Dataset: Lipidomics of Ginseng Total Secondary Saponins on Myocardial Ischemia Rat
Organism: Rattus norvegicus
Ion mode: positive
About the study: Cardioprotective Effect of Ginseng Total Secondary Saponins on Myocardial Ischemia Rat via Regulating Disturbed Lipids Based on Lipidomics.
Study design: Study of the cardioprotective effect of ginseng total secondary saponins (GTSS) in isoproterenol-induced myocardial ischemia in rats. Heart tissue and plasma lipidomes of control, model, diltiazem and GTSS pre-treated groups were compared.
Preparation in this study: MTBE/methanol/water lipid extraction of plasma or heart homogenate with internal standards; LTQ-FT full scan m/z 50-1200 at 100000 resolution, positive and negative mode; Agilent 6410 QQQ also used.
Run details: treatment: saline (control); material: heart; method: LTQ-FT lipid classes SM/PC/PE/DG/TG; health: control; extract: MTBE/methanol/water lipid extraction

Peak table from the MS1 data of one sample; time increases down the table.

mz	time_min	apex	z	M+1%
877.804	19.66	2.3e3	-	-
718.537	19.66	1.9e3	-	-
815.491	19.66	1.6e3	-	-
703.500	19.66	1.3e3	-	-
819.516	19.67	1.3e3	-	-
877.805	19.87	1.7e3	-	-
588.409	20.14	1.7e3	-	-
591.241	20.27	1.6e3	-	-
696.537	20.33	2.2e3	-	-
803.542	20.38	1.5e3	-	-
874.786	20.43	1.5e3	-	-
591.241	20.71	1.7e3	-	-
413.266	20.78	1.6e3	-	-
876.802	20.80	1.5e3	-	-
718.471	20.81	1.6e3	-	-
809.621	20.85	2.6e3	-	-
696.537	20.85	2.2e3	-	-
874.785	20.85	1.2e3	-	-
591.241	21.00	1.7e3	-	-
718.471	21.45	1.7e3	-	-
815.491	21.54	1.3e3	-	-
403.232	21.60	2.0e3	-	-
588.409	21.76	1.7e3	-	-
591.241	21.78	1.4e3	-	-
718.471	21.87	1.4e3	-	-
403.233	21.92	1.3e3	-	-
588.409	22.07	2.3e3	-	-
815.490	22.07	1.6e3	-	-
588.410	22.47	1.2e3	-	-
815.493	22.52	1.5e3	-	-
809.621	22.54	2.0e3	-	-
718.472	22.54	1.6e3	-	-
403.233	22.61	2.0e3	-	-
696.537	22.74	1.5e3	-	-
809.621	22.81	1.8e3	-	-
815.582	22.83	1.7e3	-	-
803.543	22.98	1.5e3	-	-
588.410	23.21	1.9e3	-	-
815.581	23.25	2.6e3	-	-
591.241	23.27	2.2e3	-	-
696.537	23.27	2.2e3	-	-
803.543	23.30	2.0e3	-	-
815.492	23.41	1.1e3	-	-
809.622	23.58	2.4e3	-	-
815.490	23.61	1.1e3	-	-
403.232	23.65	1.9e3	-	-
696.538	23.78	1.1e3	-	-
